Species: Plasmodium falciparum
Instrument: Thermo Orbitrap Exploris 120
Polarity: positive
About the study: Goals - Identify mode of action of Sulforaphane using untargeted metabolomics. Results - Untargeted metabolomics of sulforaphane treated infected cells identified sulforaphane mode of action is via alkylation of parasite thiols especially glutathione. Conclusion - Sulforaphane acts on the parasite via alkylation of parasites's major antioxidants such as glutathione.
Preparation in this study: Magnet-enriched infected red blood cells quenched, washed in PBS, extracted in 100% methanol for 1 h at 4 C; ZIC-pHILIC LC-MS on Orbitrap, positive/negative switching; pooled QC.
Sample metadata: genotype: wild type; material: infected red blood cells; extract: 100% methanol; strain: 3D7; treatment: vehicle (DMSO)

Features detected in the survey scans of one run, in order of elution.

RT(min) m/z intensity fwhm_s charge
17.80 300.265 5.1e5 15 -
17.80 205.086 3.6e5 6 -
17.81 278.211 2.4e6 10 1
17.81 327.008 2.0e6 6 -
17.81 329.005 1.7e6 8 -
17.81 149.023 1.6e6 11 -
17.81 324.217 1.5e6 6 -
17.81 238.180 1.1e6 6 -
17.81 171.149 7.3e5 24 -
17.81 234.185 6.9e5 10 -
17.81 273.237 6.8e5 13 -
17.81 343.154 6.4e5 14 -
17.81 254.175 5.2e5 7 -
17.81 388.212 4.8e5 7 -
17.81 230.175 4.7e5 19 -
17.81 247.227 4.7e5 7 -
17.81 360.181 4.6e5 8 -
17.81 372.066 4.5e5 6 -
17.81 199.169 4.3e5 4 -
17.81 220.133 4.1e5 12 -
17.81 291.243 4.1e5 11 -
17.81 304.248 3.9e5 6 -
17.81 294.206 3.8e5 15 -
17.81 275.176 3.6e5 6 -
17.81 293.222 3.4e5 6 -
17.83 613.417 2.9e6 29 1
17.83 616.177 1.6e6 13 1
17.83 192.138 1.5e6 15 -
17.83 428.276 1.4e6 6 1
17.83 383.218 1.4e6 17 1
17.83 400.245 1.4e6 29 -
17.83 222.149 1.2e6 11 -
17.83 413.289 1.2e6 43 2
17.83 243.207 1.1e6 16 -
17.83 230.248 1.0e6 13 -
17.83 227.168 9.9e5 6 -
17.83 286.310 9.7e5 16 -
17.83 197.128 8.3e5 8 -
17.83 290.186 7.4e5 16 -
17.83 253.191 6.6e5 10 -
17.83 145.097 6.4e5 72 -
17.83 331.002 6.4e5 9 -
17.83 542.395 6.4e5 9 -
17.83 250.180 6.2e5 10 -
17.83 280.264 5.8e5 6 -
17.83 223.180 5.3e5 16 -
17.83 296.259 5.2e5 11 -
17.83 272.258 5.2e5 13 -
17.83 310.201 4.9e5 18 -
17.83 270.243 4.9e5 6 -
17.83 224.164 4.4e5 9 -
17.83 255.232 4.4e5 6 -
17.83 163.075 4.3e5 9 -
17.83 236.164 4.3e5 6 -
17.83 288.253 4.1e5 14 -
17.83 353.207 4.0e5 6 -
17.83 214.180 3.9e5 5 -
17.83 193.134 3.6e5 102 -
17.83 374.063 3.2e5 6 -
17.83 297.160 3.1e5 9 -
17.83 285.181 3.0e5 17 -
17.83 298.249 2.9e5 5 -
17.83 316.285 2.8e5 7 -
17.83 254.248 2.7e5 8 -
17.83 229.179 2.4e5 11 -
17.84 667.322 1.0e6 3 -
17.84 208.170 1.0e6 16 -
17.84 228.196 9.1e5 14 -
17.84 228.150 7.9e5 14 -
17.84 292.191 5.9e5 12 -
17.84 623.195 5.7e5 8 -
17.84 235.180 5.1e5 14 -
17.84 212.164 3.8e5 16 -
17.84 173.165 3.2e5 10 -
17.84 271.227 3.0e5 11 -
17.86 100.112 6.5e5 149 -
17.86 620.394 4.6e5 5 -
17.86 295.238 4.5e5 11 -
17.86 100.076 4.1e5 75 -
17.86 239.175 3.7e5 5 -
17.86 135.102 3.3e5 11 -
17.87 604.384 3.9e5 5 -
17.87 176.128 3.0e5 34 -
17.87 350.327 2.6e5 9 -
17.87 231.170 2.5e5 12 -
17.89 614.491 6.6e5 13 -
17.89 616.299 6.0e5 11 -
17.89 628.307 4.7e5 5 -
17.89 640.406 4.5e5 7 -
17.89 342.077 3.4e5 9 -
17.90 645.308 1.3e6 7 -
17.90 114.091 8.3e5 20 -
17.90 608.477 7.1e5 5 -
17.90 194.154 6.8e5 12 -
17.90 628.216 6.3e5 17 -
17.90 658.818 5.9e5 10 -
17.90 403.233 5.7e5 13 -
17.90 344.299 5.3e5 11 -
17.90 661.308 4.8e5 6 -
17.90 285.254 4.7e5 12 -
